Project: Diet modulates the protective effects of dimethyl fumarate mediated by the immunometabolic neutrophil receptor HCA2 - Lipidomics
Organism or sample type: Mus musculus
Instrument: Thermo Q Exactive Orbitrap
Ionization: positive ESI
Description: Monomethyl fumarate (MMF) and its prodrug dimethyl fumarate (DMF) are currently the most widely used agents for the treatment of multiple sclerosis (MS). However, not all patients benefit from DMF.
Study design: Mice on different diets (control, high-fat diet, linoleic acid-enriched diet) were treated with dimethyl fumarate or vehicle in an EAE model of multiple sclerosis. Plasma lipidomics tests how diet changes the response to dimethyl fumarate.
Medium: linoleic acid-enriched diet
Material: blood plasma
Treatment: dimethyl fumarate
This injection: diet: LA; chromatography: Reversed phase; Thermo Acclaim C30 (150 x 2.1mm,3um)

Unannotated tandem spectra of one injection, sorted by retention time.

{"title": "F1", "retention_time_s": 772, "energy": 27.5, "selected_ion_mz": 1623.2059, "mz": [1383.7633, 810.6016, 752.5293, 751.5319, 652.5403, 651.5377, 628.5338, 627.5355, 184.0740, 146.9823], "intensity": [21, 40, 22, 27, 38, 54, 32, 74, 44, 100]}

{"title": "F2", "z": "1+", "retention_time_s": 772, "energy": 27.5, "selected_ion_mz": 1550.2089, "mz": [788.6193, 762.6038, 184.0740, 125.0002], "intensity": [3, 3, 100, 2]}

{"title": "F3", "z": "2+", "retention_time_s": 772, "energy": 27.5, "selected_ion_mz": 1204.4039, "mz": [811.6037, 810.6011, 752.5309, 751.5273, 628.5382, 627.5342, 606.5574, 605.5533, 467.2545, 198.0894], "intensity": [34, 95, 28, 76, 32, 100, 10, 31, 5, 4]}

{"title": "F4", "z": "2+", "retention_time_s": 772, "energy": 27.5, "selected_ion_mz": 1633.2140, "mz": [1777.2352, 1120.5627, 812.6108, 811.6053, 810.6007, 752.5422, 751.5276, 628.5422, 627.5367, 605.5527], "intensity": [8, 8, 9, 46, 100, 25, 56, 21, 66, 23]}

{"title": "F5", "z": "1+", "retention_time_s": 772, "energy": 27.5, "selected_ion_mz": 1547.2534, "mz": [461.2747, 184.0740], "intensity": [2, 100]}

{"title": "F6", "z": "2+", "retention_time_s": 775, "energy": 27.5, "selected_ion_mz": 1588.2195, "mz": [811.6042, 810.6013, 789.6241, 788.6187, 752.5311, 751.5272, 628.5390, 627.5347, 605.5525, 504.3465], "intensity": [49, 100, 20, 45, 29, 66, 29, 69, 22, 23]}

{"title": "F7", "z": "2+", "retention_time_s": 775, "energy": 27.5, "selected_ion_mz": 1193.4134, "mz": [811.6058, 810.6018, 789.6243, 788.6235, 752.5276, 751.5275, 628.5368, 627.5334, 605.5579, 184.0740], "intensity": [12, 24, 4, 10, 5, 20, 7, 22, 7, 100]}

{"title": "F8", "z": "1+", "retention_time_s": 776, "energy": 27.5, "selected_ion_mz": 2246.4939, "mz": [789.6228, 788.6122, 309.2419, 293.5276, 260.5019, 185.0770, 184.0740], "intensity": [4, 4, 3, 2, 2, 5, 100]}

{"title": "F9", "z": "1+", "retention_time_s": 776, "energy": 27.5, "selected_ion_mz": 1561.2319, "mz": [1476.4777, 1411.1832, 909.2616, 610.0957, 283.0742, 274.1503, 185.0771, 184.0741, 124.9997, 119.8123], "intensity": [5, 5, 5, 4, 4, 4, 5, 100, 4, 3]}

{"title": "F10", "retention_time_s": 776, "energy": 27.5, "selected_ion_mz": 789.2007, "mz": [185.0775, 184.0742, 86.0967], "intensity": [3, 100, 4]}

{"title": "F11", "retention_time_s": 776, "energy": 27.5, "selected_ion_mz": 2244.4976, "mz": [2082.9800, 681.4359, 566.3933, 484.1965, 302.2014, 223.2208, 211.6390, 184.0739, 181.5517, 174.9111], "intensity": [12, 10, 9, 9, 7, 8, 8, 100, 6, 6]}

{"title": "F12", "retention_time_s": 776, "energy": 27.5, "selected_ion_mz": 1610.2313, "mz": [1389.7567, 810.6062, 774.5841, 751.5328, 650.5914, 628.5471, 627.5300, 605.5596, 184.0741, 146.9821], "intensity": [27, 58, 53, 63, 98, 27, 100, 51, 97, 94]}

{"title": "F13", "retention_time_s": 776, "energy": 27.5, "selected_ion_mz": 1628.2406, "mz": [1424.8566, 1365.0825, 628.5351, 627.5375, 524.0450, 417.2037, 353.1368, 185.0770, 184.0741, 146.9821], "intensity": [8, 8, 11, 8, 6, 6, 7, 6, 100, 10]}

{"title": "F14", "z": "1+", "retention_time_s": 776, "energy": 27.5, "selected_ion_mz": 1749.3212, "mz": [825.2175, 821.5685, 655.4759, 591.2702, 397.5177, 191.9687, 191.1080, 184.0741], "intensity": [8, 8, 8, 10, 8, 6, 6, 100]}

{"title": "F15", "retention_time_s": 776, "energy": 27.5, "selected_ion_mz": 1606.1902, "mz": [1436.7915, 507.3698, 506.3564, 505.3556, 504.3483, 198.0890, 186.0783, 185.0774, 184.0740, 125.0002], "intensity": [5, 8, 10, 7, 15, 10, 10, 19, 100, 5]}

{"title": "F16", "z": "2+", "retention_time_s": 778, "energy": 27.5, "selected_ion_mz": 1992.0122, "mz": [1599.2147, 1598.2217, 811.6041, 810.6011, 752.5307, 751.5276, 628.5381, 627.5345, 606.5555, 605.5526], "intensity": [6, 6, 31, 100, 17, 59, 16, 61, 4, 17]}

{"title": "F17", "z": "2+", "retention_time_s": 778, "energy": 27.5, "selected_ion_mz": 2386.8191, "mz": [1599.2083, 1598.2152, 811.6042, 810.6010, 802.6349, 752.5306, 751.5273, 628.5376, 627.5345, 605.5521], "intensity": [7, 11, 26, 100, 4, 12, 49, 10, 47, 13]}

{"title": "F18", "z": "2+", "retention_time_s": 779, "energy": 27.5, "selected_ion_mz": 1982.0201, "mz": [1598.2140, 811.6044, 810.6010, 789.6215, 788.6186, 752.5318, 751.5276, 628.5363, 627.5345, 605.5520], "intensity": [9, 33, 100, 14, 44, 16, 51, 12, 46, 14]}

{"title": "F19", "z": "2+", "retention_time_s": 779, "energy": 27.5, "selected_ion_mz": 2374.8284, "mz": [1599.2207, 1598.2164, 811.6034, 810.6008, 788.6179, 752.5350, 751.5269, 628.5388, 627.5345, 605.5556], "intensity": [11, 17, 33, 100, 36, 15, 38, 10, 36, 12]}

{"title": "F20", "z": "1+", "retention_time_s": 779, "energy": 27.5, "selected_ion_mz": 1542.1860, "mz": [185.0767, 184.0740, 125.0003], "intensity": [5, 100, 4]}

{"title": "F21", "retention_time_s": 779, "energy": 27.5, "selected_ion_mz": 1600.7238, "mz": [812.6081, 811.6042, 810.6020, 752.5314, 751.5274, 629.5397, 628.5378, 627.5345, 184.0740, 146.9822], "intensity": [6, 10, 6, 9, 7, 6, 16, 13, 100, 21]}

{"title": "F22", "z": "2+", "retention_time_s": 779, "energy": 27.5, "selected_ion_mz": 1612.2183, "mz": [836.6169, 812.6108, 811.6096, 810.6025, 752.5288, 751.5289, 650.5900, 628.5408, 627.5342, 605.5521], "intensity": [18, 21, 62, 100, 36, 47, 22, 31, 64, 18]}

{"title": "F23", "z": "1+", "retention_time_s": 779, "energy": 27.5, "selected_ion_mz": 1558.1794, "mz": [1423.1503, 819.4073, 788.6194, 184.0740, 124.9999], "intensity": [3, 2, 5, 100, 4]}

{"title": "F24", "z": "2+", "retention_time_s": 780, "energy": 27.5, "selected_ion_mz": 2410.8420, "mz": [833.6624, 811.6066, 810.6034, 774.5834, 752.5349, 751.5285, 650.5872, 628.5396, 627.5352, 605.5563], "intensity": [15, 44, 100, 21, 18, 61, 25, 16, 51, 14]}

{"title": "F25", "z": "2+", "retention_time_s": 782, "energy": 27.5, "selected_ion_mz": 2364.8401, "mz": [2637.6428, 2450.1453, 1577.2415, 1576.2406, 811.5989, 810.5995, 802.6357, 789.6243, 788.6187, 507.4612], "intensity": [4, 3, 18, 25, 4, 5, 6, 22, 100, 4]}

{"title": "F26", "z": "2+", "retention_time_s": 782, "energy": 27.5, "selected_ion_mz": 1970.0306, "mz": [3647.0034, 1600.9280, 1584.0654, 1577.2269, 1576.2371, 802.6399, 789.6207, 788.6191, 751.5275, 507.3082], "intensity": [3, 4, 3, 17, 24, 4, 33, 100, 3, 3]}

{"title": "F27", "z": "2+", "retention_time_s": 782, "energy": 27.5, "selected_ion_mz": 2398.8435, "mz": [833.6545, 811.6052, 810.6010, 774.5790, 752.5326, 751.5276, 650.5878, 628.5375, 627.5347, 605.5515], "intensity": [19, 38, 100, 21, 17, 50, 17, 14, 51, 14]}

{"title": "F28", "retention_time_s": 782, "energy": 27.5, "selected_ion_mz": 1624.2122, "mz": [810.6047, 751.5306, 653.5528, 652.5958, 651.5910, 650.5911, 628.5411, 627.5371, 184.0740, 146.9820], "intensity": [27, 26, 29, 22, 24, 19, 20, 46, 100, 53]}

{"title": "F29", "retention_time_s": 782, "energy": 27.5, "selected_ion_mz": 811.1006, "mz": [751.5296, 628.5394, 627.5343, 605.5526, 467.2532, 184.0740, 146.9823, 95.0859, 91.9526, 86.0967], "intensity": [6, 4, 27, 16, 3, 100, 88, 3, 9, 31]}

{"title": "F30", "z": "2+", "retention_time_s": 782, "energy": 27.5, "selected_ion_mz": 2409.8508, "mz": [833.6551, 811.6102, 810.6001, 774.5736, 752.5321, 751.5275, 650.5886, 628.5366, 627.5339, 605.5529], "intensity": [28, 34, 100, 28, 21, 50, 20, 10, 42, 13]}

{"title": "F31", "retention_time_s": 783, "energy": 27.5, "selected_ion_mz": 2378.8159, "mz": [811.6106, 810.6040, 788.6213, 751.5292, 628.5414, 627.5356, 605.5560, 198.0897, 185.0766, 184.0740], "intensity": [8, 16, 7, 10, 8, 17, 6, 6, 7, 100]}

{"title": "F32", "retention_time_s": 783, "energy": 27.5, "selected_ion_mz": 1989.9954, "mz": [1658.5336, 1072.6484, 810.5982, 751.5333, 627.5371, 605.5588, 506.3652, 504.3469, 198.0895, 184.0739], "intensity": [18, 18, 23, 31, 27, 22, 41, 63, 25, 100]}

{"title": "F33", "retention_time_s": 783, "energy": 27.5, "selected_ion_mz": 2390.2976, "mz": [812.6086, 811.6045, 810.6018, 753.5344, 752.5319, 751.5269, 628.5378, 627.5344, 605.5526, 184.0740], "intensity": [45, 81, 81, 32, 57, 74, 78, 90, 36, 100]}

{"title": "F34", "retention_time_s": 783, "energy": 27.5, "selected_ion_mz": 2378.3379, "mz": [811.6006, 810.6023, 788.6216, 752.5350, 751.5302, 628.5347, 627.5349, 605.5538, 185.0771, 184.0740], "intensity": [9, 13, 6, 7, 11, 8, 15, 6, 6, 100]}

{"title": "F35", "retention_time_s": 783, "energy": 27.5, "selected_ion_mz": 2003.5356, "mz": [811.6063, 810.6027, 774.5773, 751.5252, 650.5908, 627.5352, 605.5571, 198.0891, 184.0739, 146.9823], "intensity": [21, 95, 36, 73, 60, 100, 36, 18, 28, 54]}

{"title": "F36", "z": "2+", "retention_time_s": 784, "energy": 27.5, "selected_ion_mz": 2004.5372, "mz": [833.6536, 811.6038, 810.6006, 774.5800, 752.5296, 751.5275, 650.5891, 628.5347, 627.5344, 605.5527], "intensity": [23, 32, 100, 29, 15, 58, 27, 12, 61, 16]}

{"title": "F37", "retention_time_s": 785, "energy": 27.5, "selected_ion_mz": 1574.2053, "mz": [726.4108, 563.9625, 394.5222, 373.6926, 184.0740, 146.9821], "intensity": [3, 3, 3, 3, 100, 5]}

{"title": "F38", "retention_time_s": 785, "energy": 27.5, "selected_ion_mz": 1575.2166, "mz": [788.6255, 184.0739, 124.9999], "intensity": [4, 100, 2]}

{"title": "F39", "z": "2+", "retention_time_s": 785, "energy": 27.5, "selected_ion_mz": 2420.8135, "mz": [1599.2125, 1598.2113, 811.6041, 810.6013, 802.6365, 752.5254, 751.5258, 628.5402, 627.5342, 605.5556], "intensity": [7, 12, 34, 100, 8, 19, 51, 17, 51, 15]}

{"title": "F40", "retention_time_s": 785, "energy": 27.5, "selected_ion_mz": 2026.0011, "mz": [811.6103, 810.6020, 802.6364, 752.5327, 751.5259, 628.5393, 627.5336, 605.5529, 198.0893, 146.9823], "intensity": [18, 98, 10, 16, 64, 13, 100, 31, 14, 40]}

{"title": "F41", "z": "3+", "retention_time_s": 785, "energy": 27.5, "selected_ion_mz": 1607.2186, "mz": [812.6122, 811.6073, 810.5991, 774.5853, 752.5361, 751.5264, 650.5901, 628.5404, 627.5350, 605.5494], "intensity": [16, 47, 100, 29, 26, 60, 18, 22, 50, 18]}

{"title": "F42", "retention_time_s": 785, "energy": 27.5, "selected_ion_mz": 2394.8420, "mz": [1743.0587, 1598.2131, 1423.6836, 833.6562, 811.6044, 810.5994, 752.5262, 751.5297, 628.5411, 627.5383], "intensity": [12, 21, 11, 15, 50, 100, 17, 34, 24, 29]}

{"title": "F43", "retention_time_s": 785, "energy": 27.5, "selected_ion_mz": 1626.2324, "mz": [811.6124, 810.6048, 778.5421, 653.5504, 650.5908, 628.5367, 627.5382, 605.5562, 184.0741, 146.9819], "intensity": [9, 10, 7, 9, 7, 7, 16, 8, 100, 17]}

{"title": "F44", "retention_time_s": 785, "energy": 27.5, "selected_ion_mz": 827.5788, "mz": [185.0777, 184.0740, 162.9561, 91.9542, 86.0967], "intensity": [12, 100, 5, 2, 6]}

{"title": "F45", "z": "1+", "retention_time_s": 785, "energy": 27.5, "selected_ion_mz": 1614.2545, "mz": [1250.7340, 1144.2916, 925.5414, 767.5116, 751.5266, 650.5903, 627.5352, 184.0741, 162.9565, 146.9819], "intensity": [6, 6, 6, 8, 9, 7, 7, 100, 7, 12]}

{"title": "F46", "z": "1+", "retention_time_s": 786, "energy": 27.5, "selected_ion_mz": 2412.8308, "mz": [811.6056, 810.5978, 774.5854, 752.5353, 751.5254, 628.5410, 627.5319, 605.5519, 198.0895, 184.0738], "intensity": [43, 100, 37, 52, 76, 54, 86, 25, 25, 35]}

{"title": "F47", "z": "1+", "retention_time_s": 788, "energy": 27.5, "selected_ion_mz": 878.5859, "mz": [810.6016, 751.5281, 627.5347, 605.5524, 467.2552, 146.9823, 95.0859, 91.9538, 91.9476, 86.0967], "intensity": [30, 36, 68, 27, 4, 100, 2, 7, 3, 32]}

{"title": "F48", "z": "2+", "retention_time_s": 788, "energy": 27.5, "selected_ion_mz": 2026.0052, "mz": [1599.2155, 1598.2252, 812.6129, 811.6042, 810.6010, 752.5308, 751.5281, 628.5385, 627.5344, 605.5535], "intensity": [6, 9, 4, 32, 100, 13, 46, 12, 48, 12]}

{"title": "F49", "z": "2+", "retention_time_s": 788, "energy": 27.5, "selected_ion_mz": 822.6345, "mz": [822.6340, 763.5383, 639.5330, 617.5483, 577.4401, 524.8800, 184.0740, 146.9819, 125.0001], "intensity": [4, 2, 5, 2, 2, 2, 100, 4, 3]}

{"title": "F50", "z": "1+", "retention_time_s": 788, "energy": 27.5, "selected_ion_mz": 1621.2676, "mz": [810.6033, 775.5869, 774.5798, 751.5250, 651.5994, 650.5872, 628.5366, 627.5338, 605.5519, 146.9823], "intensity": [34, 51, 49, 33, 61, 100, 20, 52, 20, 56]}

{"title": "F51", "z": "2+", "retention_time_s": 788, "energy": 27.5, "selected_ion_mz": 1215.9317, "mz": [833.6558, 811.6072, 810.6018, 775.5863, 774.5793, 751.5273, 651.5993, 650.5882, 628.5333, 627.5334], "intensity": [44, 28, 91, 28, 68, 61, 23, 100, 25, 75]}

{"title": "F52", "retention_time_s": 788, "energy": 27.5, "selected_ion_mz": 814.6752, "mz": [185.0775, 184.0741, 86.0967], "intensity": [3, 100, 4]}

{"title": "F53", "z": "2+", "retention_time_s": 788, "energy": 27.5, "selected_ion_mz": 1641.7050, "mz": [2011.8958, 1484.1082, 812.6010, 811.6042, 810.6019, 752.5301, 751.5288, 628.5399, 627.5350, 606.5541], "intensity": [13, 14, 19, 47, 100, 32, 58, 36, 77, 14]}

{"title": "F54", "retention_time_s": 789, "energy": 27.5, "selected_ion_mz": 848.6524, "mz": [665.5484, 184.0740, 146.9823, 91.9510, 86.0966], "intensity": [7, 100, 9, 7, 8]}

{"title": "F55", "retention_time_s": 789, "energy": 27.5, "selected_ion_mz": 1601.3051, "mz": [812.6053, 811.6047, 753.5327, 752.5319, 629.5405, 628.5380, 627.5347, 606.5563, 184.0740, 146.9822], "intensity": [12, 12, 10, 12, 15, 24, 15, 8, 100, 29]}

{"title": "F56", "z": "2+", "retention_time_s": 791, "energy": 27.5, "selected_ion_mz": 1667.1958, "mz": [1599.2135, 811.6050, 810.6016, 802.6372, 752.5308, 751.5274, 628.5349, 627.5342, 606.5580, 605.5517], "intensity": [8, 62, 100, 5, 29, 66, 28, 68, 7, 17]}

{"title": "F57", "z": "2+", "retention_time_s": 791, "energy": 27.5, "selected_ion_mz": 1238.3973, "mz": [1682.4170, 1598.2186, 811.6053, 810.6015, 752.5325, 751.5281, 628.5372, 627.5346, 606.5552, 605.5522], "intensity": [3, 4, 32, 100, 18, 66, 21, 75, 7, 22]}

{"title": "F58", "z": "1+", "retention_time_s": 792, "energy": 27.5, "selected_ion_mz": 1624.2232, "mz": [810.6053, 778.5490, 752.5331, 751.5286, 653.5475, 628.5392, 627.5337, 605.5530, 184.0736, 146.9822], "intensity": [24, 24, 29, 26, 52, 42, 65, 22, 48, 100]}

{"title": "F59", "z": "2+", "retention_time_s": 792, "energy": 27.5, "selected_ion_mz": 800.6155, "mz": [800.6259, 184.0739, 125.0000], "intensity": [2, 100, 2]}

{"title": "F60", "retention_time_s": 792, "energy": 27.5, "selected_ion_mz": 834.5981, "mz": [775.5856, 651.6004, 650.5909, 629.5532, 611.5949, 184.0739, 146.9822, 91.9491, 87.1003, 86.0967], "intensity": [28, 100, 14, 5, 4, 48, 57, 6, 4, 42]}

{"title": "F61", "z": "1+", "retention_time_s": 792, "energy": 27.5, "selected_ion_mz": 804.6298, "mz": [804.6350, 621.4891, 404.7427, 336.7653, 303.2356, 185.0786, 184.0739, 146.9828, 91.9527, 86.0967], "intensity": [65, 3, 2, 2, 2, 5, 100, 3, 8, 4]}

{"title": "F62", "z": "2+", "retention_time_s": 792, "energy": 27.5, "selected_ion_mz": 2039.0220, "mz": [1599.2179, 1026.1415, 812.6128, 811.6095, 810.6034, 752.5350, 751.5240, 650.5900, 628.5356, 627.5354], "intensity": [16, 16, 16, 42, 100, 18, 50, 15, 21, 59]}

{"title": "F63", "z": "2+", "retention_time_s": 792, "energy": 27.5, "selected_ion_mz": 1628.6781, "mz": [2583.0076, 1597.5236, 811.6046, 810.6006, 751.5270, 692.7760, 670.8776, 628.5406, 627.5365, 605.5533], "intensity": [22, 19, 46, 100, 68, 20, 17, 40, 60, 24]}

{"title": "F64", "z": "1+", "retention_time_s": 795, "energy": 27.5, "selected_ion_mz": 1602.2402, "mz": [814.6372, 788.6122, 628.5429, 184.0740, 146.9825, 125.0000], "intensity": [3, 3, 2, 100, 4, 2]}

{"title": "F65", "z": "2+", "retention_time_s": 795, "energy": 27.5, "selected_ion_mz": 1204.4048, "mz": [811.6030, 810.6017, 752.5303, 751.5275, 628.5367, 627.6406, 627.5348, 606.5568, 605.5538, 198.0894], "intensity": [32, 88, 27, 68, 31, 3, 100, 9, 27, 4]}

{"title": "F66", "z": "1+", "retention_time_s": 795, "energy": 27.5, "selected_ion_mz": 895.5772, "mz": [810.5977, 778.2144, 751.5325, 654.5541, 627.5342, 605.5507, 146.9823, 117.8972, 91.9510, 86.0969], "intensity": [32, 10, 43, 9, 67, 25, 100, 7, 68, 27]}

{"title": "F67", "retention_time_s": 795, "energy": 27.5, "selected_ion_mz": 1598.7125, "mz": [811.5950, 810.6016, 752.5256, 751.5272, 628.5375, 627.5343, 605.5525, 198.0894, 184.0737, 146.9823], "intensity": [5, 60, 6, 62, 9, 100, 34, 7, 8, 66]}

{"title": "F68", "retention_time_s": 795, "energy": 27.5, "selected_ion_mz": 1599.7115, "mz": [811.6036, 810.6007, 752.5302, 751.5276, 628.5375, 627.5345, 606.5569, 605.5520, 184.0740, 146.9823], "intensity": [47, 49, 46, 45, 71, 100, 31, 26, 57, 92]}

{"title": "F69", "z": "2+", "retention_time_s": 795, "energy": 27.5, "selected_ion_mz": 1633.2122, "mz": [811.6091, 810.5981, 752.5297, 751.5333, 750.4367, 628.5383, 627.5358, 359.0019, 258.3855], "intensity": [45, 100, 34, 49, 14, 30, 79, 11, 9]}

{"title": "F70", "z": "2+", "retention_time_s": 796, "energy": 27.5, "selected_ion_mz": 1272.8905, "mz": [1991.0863, 1155.9318, 1035.7946, 811.6062, 810.6002, 752.5307, 751.5256, 668.7451, 628.5333, 627.5322], "intensity": [12, 11, 11, 25, 100, 12, 56, 11, 14, 50]}

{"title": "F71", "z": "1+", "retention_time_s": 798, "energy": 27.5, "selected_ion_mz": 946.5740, "mz": [810.6067, 751.5273, 716.3793, 715.3140, 627.5336, 605.5535, 146.9823, 91.9496, 86.0970, 78.9767], "intensity": [35, 38, 8, 8, 89, 26, 100, 32, 26, 6]}

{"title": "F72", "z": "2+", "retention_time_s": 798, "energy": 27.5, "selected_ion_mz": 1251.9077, "mz": [837.6167, 836.6136, 811.6102, 810.5944, 777.5475, 752.5334, 751.5222, 653.5513, 628.5408, 627.5347], "intensity": [20, 52, 34, 100, 28, 22, 60, 41, 26, 70]}

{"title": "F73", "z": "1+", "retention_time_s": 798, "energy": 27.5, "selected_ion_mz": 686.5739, "mz": [618.2832, 339.2903, 253.1196, 91.9545, 91.9479], "intensity": [19, 29, 22, 100, 79]}

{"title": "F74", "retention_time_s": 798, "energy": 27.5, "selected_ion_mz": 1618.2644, "mz": [966.9540, 908.7562, 836.6199, 777.5363, 697.5579, 653.5508, 631.5726, 627.5377, 184.0742, 146.9817], "intensity": [21, 21, 43, 33, 22, 100, 23, 27, 26, 60]}

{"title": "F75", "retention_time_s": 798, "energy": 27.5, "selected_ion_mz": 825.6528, "mz": [642.5811, 427.0002, 353.9434, 210.2197, 186.0782, 185.0778, 184.0740, 91.9538, 91.9474, 86.0966], "intensity": [3, 2, 3, 2, 6, 17, 100, 7, 4, 5]}

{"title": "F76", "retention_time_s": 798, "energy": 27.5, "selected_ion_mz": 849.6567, "mz": [666.5502, 212.8682, 201.1381, 185.0773, 184.0741, 146.9825, 141.8753, 91.9530, 86.0968, 83.9219], "intensity": [17, 5, 5, 14, 100, 16, 4, 15, 15, 4]}

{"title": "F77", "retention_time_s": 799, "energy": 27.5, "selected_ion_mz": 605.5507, "mz": [605.5536, 121.1281, 95.0860, 91.9543, 91.9484, 83.0858, 81.0702, 71.0858, 67.0546, 57.0704], "intensity": [74, 54, 100, 88, 98, 57, 64, 86, 54, 62]}

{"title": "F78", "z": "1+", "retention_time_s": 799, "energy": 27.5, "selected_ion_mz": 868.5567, "mz": [810.5923, 751.5262, 679.9093, 627.5356, 605.5491, 412.9318, 184.0737, 146.9823, 91.9508, 86.0968], "intensity": [24, 28, 14, 65, 28, 18, 29, 100, 50, 39]}

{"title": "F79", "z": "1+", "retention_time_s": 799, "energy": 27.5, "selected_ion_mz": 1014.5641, "mz": [810.5942, 751.5221, 705.2469, 627.5333, 418.9116, 300.0240, 284.2765, 146.9825, 91.9535, 86.0967], "intensity": [81, 68, 21, 96, 22, 20, 22, 100, 62, 36]}

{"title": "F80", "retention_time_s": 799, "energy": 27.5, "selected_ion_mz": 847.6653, "mz": [732.4380, 646.4493, 639.8595, 631.0212, 346.1389, 235.7594, 189.9139, 184.0739, 91.9510, 60.9749], "intensity": [16, 12, 12, 14, 14, 13, 13, 100, 66, 13]}

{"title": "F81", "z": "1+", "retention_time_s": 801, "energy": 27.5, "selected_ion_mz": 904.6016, "mz": [836.6169, 777.5422, 653.5502, 631.5670, 493.2696, 188.0094, 146.9823, 95.0858, 91.9536, 86.0967], "intensity": [28, 41, 79, 25, 4, 4, 100, 4, 3, 38]}

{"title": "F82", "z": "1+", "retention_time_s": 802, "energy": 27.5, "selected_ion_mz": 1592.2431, "mz": [836.6210, 810.6044, 777.5486, 751.5204, 653.5481, 631.5656, 627.5374, 517.1201, 184.0740, 146.9819], "intensity": [24, 31, 26, 18, 63, 16, 47, 13, 100, 53]}

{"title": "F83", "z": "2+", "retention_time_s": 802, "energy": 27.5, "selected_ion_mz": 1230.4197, "mz": [2248.4067, 837.6213, 836.6239, 810.6031, 777.5461, 751.5302, 654.5555, 653.5491, 631.5703, 627.5374], "intensity": [21, 38, 63, 48, 65, 49, 31, 100, 29, 49]}

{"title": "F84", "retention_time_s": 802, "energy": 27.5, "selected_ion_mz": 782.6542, "mz": [723.5039, 599.4957, 577.5253, 264.2699, 185.0778, 184.0739, 146.9823, 91.9491, 86.0966], "intensity": [2, 9, 6, 8, 3, 100, 25, 3, 14]}

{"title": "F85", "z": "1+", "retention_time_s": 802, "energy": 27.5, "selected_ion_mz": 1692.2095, "mz": [1181.1017, 810.6048, 777.5494, 751.5230, 731.0323, 653.5509, 627.5364, 470.9182, 395.6813, 146.9818], "intensity": [59, 61, 88, 81, 57, 93, 68, 57, 49, 100]}

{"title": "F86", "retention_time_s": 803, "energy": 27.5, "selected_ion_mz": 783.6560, "mz": [600.5054, 590.8510, 578.5258, 312.9322, 264.2709, 185.0774, 184.0741, 146.9821, 91.9506, 86.0968], "intensity": [10, 4, 5, 4, 5, 12, 100, 26, 14, 16]}

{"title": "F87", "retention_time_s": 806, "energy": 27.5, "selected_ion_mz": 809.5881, "mz": [750.5641, 626.5730, 625.5718, 604.5361, 185.0771, 184.0738, 146.9823, 91.9526, 87.1000, 86.0967], "intensity": [15, 63, 16, 9, 6, 66, 100, 16, 7, 50]}

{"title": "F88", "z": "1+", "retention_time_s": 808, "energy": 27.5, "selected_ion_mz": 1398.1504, "mz": [810.6020, 810.4732, 751.5278, 751.4022, 627.5342, 606.1453, 605.5530, 504.3435, 467.2554, 146.9823], "intensity": [45, 4, 53, 5, 89, 4, 31, 5, 6, 100]}

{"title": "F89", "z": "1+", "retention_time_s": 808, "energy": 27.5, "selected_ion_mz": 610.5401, "mz": [610.5420, 368.3188, 346.3353, 321.2419, 314.0235, 311.9799, 299.2592, 218.2737, 218.0253, 91.9540], "intensity": [100, 1, 2, 1, 1, 1, 2, 1, 1, 2]}

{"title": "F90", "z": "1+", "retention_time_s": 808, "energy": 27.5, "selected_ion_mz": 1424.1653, "mz": [836.6111, 777.5439, 700.7897, 654.5476, 653.5507, 653.4490, 631.5684, 177.8996, 146.9823], "intensity": [32, 38, 4, 5, 100, 7, 21, 4, 74]}

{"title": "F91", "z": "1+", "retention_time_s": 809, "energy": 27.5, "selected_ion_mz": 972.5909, "mz": [836.6083, 777.5386, 653.5497, 631.5663, 427.3415, 284.7130, 146.9824, 91.9541, 91.9481, 86.0968], "intensity": [46, 49, 100, 26, 13, 15, 98, 33, 18, 38]}

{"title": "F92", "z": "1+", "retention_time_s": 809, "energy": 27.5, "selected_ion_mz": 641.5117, "mz": [641.5132, 555.2933, 307.2524, 248.2192, 91.9502, 85.1016, 71.0861, 69.0702, 57.0704, 57.0341], "intensity": [100, 11, 11, 10, 29, 17, 16, 12, 27, 9]}

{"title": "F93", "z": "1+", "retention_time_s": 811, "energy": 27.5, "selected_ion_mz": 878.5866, "mz": [810.7433, 810.6016, 751.5279, 627.5339, 627.4282, 605.5525, 467.2542, 146.9823, 91.9506, 86.0967], "intensity": [3, 26, 38, 69, 2, 24, 4, 100, 7, 31]}

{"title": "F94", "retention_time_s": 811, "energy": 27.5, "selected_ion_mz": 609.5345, "mz": [609.5356, 597.4468, 431.9276, 414.4535, 377.1547, 245.0266, 91.9524, 50.0304], "intensity": [100, 7, 8, 7, 7, 7, 29, 6]}

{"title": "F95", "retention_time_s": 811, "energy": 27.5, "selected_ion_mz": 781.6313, "mz": [722.4940, 598.5621, 207.9038, 185.0776, 184.0739, 153.0092, 146.9824, 104.1075, 91.9508, 86.0967], "intensity": [4, 5, 3, 11, 100, 3, 11, 3, 14, 7]}

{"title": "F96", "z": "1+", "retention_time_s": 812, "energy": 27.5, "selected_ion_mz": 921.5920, "mz": [836.6221, 795.7443, 777.5395, 653.5476, 363.2735, 306.2992, 224.9586, 146.9821, 91.9541, 86.0966], "intensity": [29, 19, 27, 62, 24, 18, 17, 100, 39, 26]}

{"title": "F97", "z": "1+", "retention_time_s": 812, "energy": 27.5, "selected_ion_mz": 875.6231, "mz": [822.9130, 807.6375, 748.5579, 624.5729, 518.3578, 184.0743, 146.9825, 91.9542, 91.9484, 86.0967], "intensity": [13, 21, 45, 100, 12, 50, 19, 27, 22, 25]}

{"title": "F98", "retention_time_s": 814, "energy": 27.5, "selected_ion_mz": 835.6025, "mz": [776.5834, 652.5195, 630.5558, 561.2151, 554.0314, 508.3829, 184.0743, 146.9826, 91.9538, 86.0968], "intensity": [14, 57, 14, 12, 11, 11, 97, 100, 18, 40]}

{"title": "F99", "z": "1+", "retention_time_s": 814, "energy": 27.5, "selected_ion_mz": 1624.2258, "mz": [837.6157, 731.5984, 653.5515, 627.5329, 544.4081, 421.7837, 215.1981, 184.0735, 182.7996, 146.9821], "intensity": [85, 61, 81, 78, 61, 53, 41, 85, 38, 100]}

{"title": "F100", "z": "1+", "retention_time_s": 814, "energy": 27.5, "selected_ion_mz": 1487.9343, "mz": [701.9818, 648.4468, 618.6217, 264.2695, 204.0873, 186.0755, 180.0417, 163.9533, 146.9810], "intensity": [21, 18, 19, 48, 100, 26, 18, 14, 20]}
